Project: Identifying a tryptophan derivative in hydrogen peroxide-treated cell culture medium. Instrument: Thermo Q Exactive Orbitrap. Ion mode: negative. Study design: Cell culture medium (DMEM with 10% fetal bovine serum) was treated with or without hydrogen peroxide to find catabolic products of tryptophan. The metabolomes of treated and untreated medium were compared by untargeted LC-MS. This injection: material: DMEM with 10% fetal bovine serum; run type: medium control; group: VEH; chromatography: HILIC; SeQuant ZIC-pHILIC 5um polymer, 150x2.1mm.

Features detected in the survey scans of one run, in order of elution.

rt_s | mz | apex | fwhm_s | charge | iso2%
791 | 203.8339 | 2.8e4 | 113 | - | -
791 | 128.9006 | 2.1e4 | 63 | - | -
792 | 192.0611 | 6.2e4 | 11 | - | -
794 | 152.9854 | 7.6e4 | 11 | - | -
796 | 116.0706 | 7.1e4 | 287 | - | -
796 | 116.9585 | 4.3e4 | 170 | - | -
798 | 174.9541 | 1.1e5 | 66 | - | -
798 | 210.9312 | 8.7e4 | 60 | - | -
798 | 148.9610 | 5.1e4 | 110 | 1 | -
798 | 152.9702 | 4.9e4 | 46 | - | -
798 | 272.0001 | 3.2e4 | 11 | - | -
799 | 180.9574 | 8.2e4 | 42 | 1 | 17
799 | 181.0135 | 7.6e4 | 13 | 1 | -
799 | 233.9240 | 3.1e4 | 60 | - | -
799 | 246.9298 | 2.9e4 | 39 | - | -
801 | 94.9965 | 5.8e4 | 7 | - | -
801 | 262.9075 | 2.0e4 | 38 | - | -
803 | 132.9833 | 3.1e4 | 47 | - | -
803 | 137.0235 | 2.8e4 | 72 | - | -
805 | 91.0289 | 2.1e4 | 6 | - | -
807 | 175.0353 | 1.7e5 | 10 | - | -
807 | 178.0454 | 1.4e5 | 10 | - | -
807 | 134.0360 | 1.2e5 | 11 | - | -
807 | 176.0387 | 1.2e5 | 10 | - | -
807 | 132.0292 | 9.4e4 | 11 | - | -
807 | 135.0393 | 5.9e4 | 10 | - | -
807 | 133.0326 | 5.0e4 | 11 | - | -
807 | 91.0494 | 2.3e4 | 11 | - | -
807 | 137.0346 | 2.0e4 | 88 | - | -
808 | 428.0911 | 9.3e4 | 13 | 1 | -
808 | 194.9053 | 7.1e4 | 45 | - | -
808 | 116.9275 | 6.5e4 | 67 | - | -
808 | 425.0813 | 6.1e4 | 14 | 1 | -
808 | 452.0801 | 2.8e4 | 14 | - | -
808 | 427.0880 | 2.6e4 | 13 | - | -
809 | 440.1329 | 1.2e5 | 13 | 1 | -
809 | 429.0873 | 2.9e4 | 12 | - | -
809 | 456.0873 | 2.3e4 | 10 | - | -
809 | 426.0774 | 2.2e4 | 12 | - | -
811 | 241.0117 | 1.3e5 | 12 | 1 | -
811 | 93.0179 | 5.0e4 | 36 | - | -
811 | 219.5622 | 4.7e4 | 14 | 2 | -
812 | 94.9631 | 5.3e4 | 12 | - | -
812 | 94.9967 | 4.6e4 | 30 | - | -
812 | 107.0352 | 4.2e4 | 6 | - | -
812 | 136.8622 | 2.4e4 | 28 | - | -
812 | 91.0056 | 1.8e4 | 7 | - | -
818 | 199.9687 | 3.0e4 | 14 | - | -
818 | 288.9092 | 2.5e4 | 41 | - | -
818 | 168.9479 | 2.4e4 | 45 | - | -
819 | 94.9625 | 6.0e4 | 34 | - | -
819 | 310.9023 | 5.8e4 | 43 | - | -
819 | 196.9283 | 2.3e4 | 35 | - | -
819 | 172.9162 | 2.2e4 | 25 | - | -
819 | 209.9337 | 2.1e4 | 60 | - | -
820 | 194.9393 | 6.0e4 | 14 | - | -
820 | 286.9121 | 4.6e4 | 43 | - | -
820 | 136.9612 | 1.9e4 | 36 | - | -
822 | 176.9413 | 3.0e4 | 32 | - | -
823 | 134.9721 | 4.6e4 | 42 | - | -
823 | 292.8916 | 3.0e4 | 42 | - | -
823 | 192.9190 | 2.2e4 | 34 | - | -
824 | 136.9486 | 3.7e4 | 39 | - | -
824 | 158.9432 | 3.3e4 | 38 | - | -
824 | 118.9505 | 1.9e4 | 39 | - | -
827 | 184.9673 | 3.7e4 | 47 | - | -
829 | 341.0767 | 4.4e4 | 15 | 1 | -
829 | 194.9393 | 4.3e4 | 11 | - | -
829 | 152.9262 | 2.8e4 | 38 | - | -
831 | 343.0833 | 1.7e5 | 15 | 1 | 4
831 | 338.0667 | 2.4e4 | 15 | - | -
833 | 293.1007 | 1.5e5 | 22 | 1 | -
833 | 291.0940 | 4.1e4 | 21 | - | -
834 | 174.9462 | 7.1e4 | 36 | - | -
834 | 176.9318 | 3.3e4 | 14 | - | -
834 | 149.0082 | 2.0e4 | 17 | - | -
836 | 139.0061 | 2.9e4 | 36 | - | -
836 | 200.9858 | 2.7e4 | 28 | - | -
836 | 252.9242 | 2.5e4 | 15 | - | -
836 | 203.0555 | 2.2e4 | 14 | - | -
837 | 270.9254 | 1.7e5 | 10 | - | -
837 | 348.9029 | 6.9e4 | 10 | - | -
837 | 240.0367 | 2.3e4 | 11 | - | -
837 | 192.9094 | 2.3e4 | 15 | - | -
837 | 272.9216 | 2.2e4 | 7 | - | -
837 | 271.9250 | 2.0e4 | 8 | - | -
837 | 139.0391 | 1.9e4 | 20 | - | -
838 | 94.9918 | 8.1e4 | 170 | - | -
841 | 137.9529 | 2.0e4 | 83 | - | -
842 | 96.9414 | 5.7e4 | 12 | - | -
842 | 638.1457 | 2.2e4 | 17 | - | -
844 | 168.9804 | 7.9e4 | 15 | - | -
846 | 306.0656 | 1.7e5 | 13 | - | -
846 | 611.1462 | 1.4e5 | 14 | - | -
846 | 614.1562 | 1.4e5 | 16 | - | -
846 | 615.1596 | 1.3e5 | 13 | - | -
846 | 311.0835 | 1.3e5 | 14 | - | -
846 | 305.0688 | 1.0e5 | 14 | 1 | 12
846 | 306.5738 | 9.6e4 | 14 | - | -
846 | 719.1476 | 7.1e4 | 17 | 1 | 12
846 | 114.9367 | 4.8e4 | 25 | - | -
846 | 683.0954 | 4.6e4 | 13 | - | -
846 | 685.0908 | 4.0e4 | 12 | 1 | 66
846 | 681.0885 | 2.9e4 | 12 | 1 | -
846 | 639.1494 | 2.5e4 | 16 | 1 | -
846 | 206.3873 | 2.2e4 | 18 | - | -
846 | 277.1056 | 2.1e4 | 14 | - | -
846 | 155.0420 | 2.1e4 | 14 | - | -
847 | 310.5874 | 1.7e5 | 14 | 2 | -
847 | 307.0756 | 7.7e4 | 14 | - | -
847 | 643.1623 | 6.9e4 | 18 | 1 | -
847 | 717.1411 | 4.7e4 | 16 | 1 | -
847 | 309.0779 | 4.2e4 | 16 | - | -
847 | 641.1562 | 3.8e4 | 18 | 1 | 39
847 | 341.0424 | 3.1e4 | 13 | - | -
847 | 306.5646 | 2.8e4 | 16 | 2 | -
847 | 714.1304 | 2.3e4 | 16 | - | -
847 | 620.1475 | 2.1e4 | 14 | - | -
847 | 715.1341 | 2.1e4 | 16 | - | -
849 | 308.5754 | 3.6e4 | 12 | - | -
849 | 118.9325 | 2.0e4 | 20 | - | -
850 | 93.0178 | 4.9e4 | 8 | - | -
851 | 157.0512 | 2.7e4 | 24 | - | -
853 | 91.0389 | 7.3e4 | 92 | - | -
853 | 91.0290 | 5.0e4 | 20 | - | -
855 | 247.0569 | 2.2e4 | 9 | - | -
857 | 255.0839 | 2.3e4 | 11 | - | -
858 | 96.9414 | 1.2e5 | 11 | - | -
858 | 254.9110 | 3.6e4 | 18 | - | -
858 | 244.9523 | 2.5e4 | 10 | - | -
858 | 452.8769 | 2.1e4 | 12 | - | -
859 | 330.8923 | 6.9e4 | 15 | 1 | 13
859 | 166.9743 | 6.3e4 | 14 | - | -
859 | 426.8804 | 2.4e4 | 12 | - | -
859 | 191.0191 | 2.2e4 | 30 | - | -
859 | 356.8889 | 1.9e4 | 15 | - | -
861 | 78.9579 | 1.0e5 | 179 | - | -
861 | 271.9250 | 7.0e4 | 11 | 1 | -
861 | 272.9218 | 6.4e4 | 10 | - | -
861 | 253.9142 | 4.7e4 | 15 | - | -
861 | 194.9053 | 4.2e4 | 19 | - | -
861 | 262.9533 | 2.5e4 | 7 | - | -
861 | 180.9573 | 1.9e4 | 11 | - | -
862 | 288.9498 | 9.3e4 | 7 | - | -
862 | 210.9719 | 6.4e4 | 8 | - | -
862 | 200.9857 | 4.5e4 | 12 | - | -
862 | 216.9185 | 4.0e4 | 15 | - | -
862 | 374.8993 | 2.9e4 | 18 | - | -
862 | 287.9534 | 2.3e4 | 7 | - | -
862 | 366.9272 | 2.1e4 | 7 | - | -
864 | 158.9337 | 8.0e4 | 16 | - | -
864 | 264.9425 | 6.2e4 | 8 | - | -
864 | 192.9094 | 3.5e4 | 15 | - | -
864 | 296.9218 | 2.6e4 | 12 | - | -
864 | 218.9440 | 2.4e4 | 15 | - | -
864 | 272.9147 | 1.9e4 | 12 | - | -
865 | 176.9318 | 6.0e4 | 20 | - | -
865 | 254.8562 | 2.4e4 | 10 | - | -
866 | 175.9362 | 6.0e4 | 15 | - | -
868 | 97.0107 | 9.8e4 | 5 | - | -
868 | 238.8785 | 3.8e4 | 12 | - | -
868 | 338.8546 | 2.0e4 | 20 | - | -
869 | 194.9750 | 1.9e5 | 16 | - | -
869 | 132.0557 | 1.2e5 | 8 | - | -
869 | 92.0243 | 1.1e5 | 14 | - | -
869 | 131.0352 | 9.4e4 | 7 | - | -
869 | 91.0389 | 9.1e4 | 17 | - | -
869 | 145.0510 | 8.0e4 | 12 | - | -
869 | 163.0616 | 7.9e4 | 7 | - | -
869 | 148.0506 | 7.0e4 | 7 | - | -
869 | 434.8142 | 6.9e4 | 17 | - | -
869 | 122.0349 | 6.1e4 | 11 | - | -
869 | 136.0506 | 5.7e4 | 7 | - | -
869 | 157.0510 | 4.7e4 | 6 | - | -
869 | 450.7915 | 4.6e4 | 7 | - | -
869 | 68.0130 | 4.5e4 | 8 | - | -
869 | 108.0191 | 4.4e4 | 6 | - | -
869 | 118.0399 | 4.3e4 | 6 | - | -
869 | 124.0505 | 4.3e4 | 12 | - | -
869 | 134.0348 | 4.3e4 | 10 | - | -
869 | 123.0553 | 4.1e4 | 16 | - | -
869 | 171.0668 | 4.0e4 | 8 | - | -
869 | 316.8611 | 3.8e4 | 16 | - | -
869 | 159.0667 | 3.7e4 | 10 | - | -
869 | 110.0348 | 3.6e4 | 10 | - | -
869 | 186.0779 | 3.6e4 | 11 | - | -
869 | 105.0447 | 3.6e4 | 36 | - | -
869 | 207.1386 | 3.2e4 | 24 | - | -
869 | 162.0663 | 3.1e4 | 8 | - | -
869 | 130.0399 | 3.1e4 | 11 | - | -
869 | 111.0552 | 3.1e4 | 11 | - | -
869 | 95.0240 | 3.1e4 | 14 | - | -
869 | 97.0274 | 3.0e4 | 10 | - | -
869 | 189.0774 | 3.0e4 | 16 | - | -
869 | 138.0662 | 3.0e4 | 5 | - | -
869 | 175.0617 | 2.9e4 | 10 | - | -
869 | 172.0621 | 2.7e4 | 10 | - | -
869 | 428.8098 | 2.2e4 | 15 | - | -
869 | 117.0194 | 2.2e4 | 14 | - | -
869 | 97.0395 | 2.0e4 | 5 | - | -
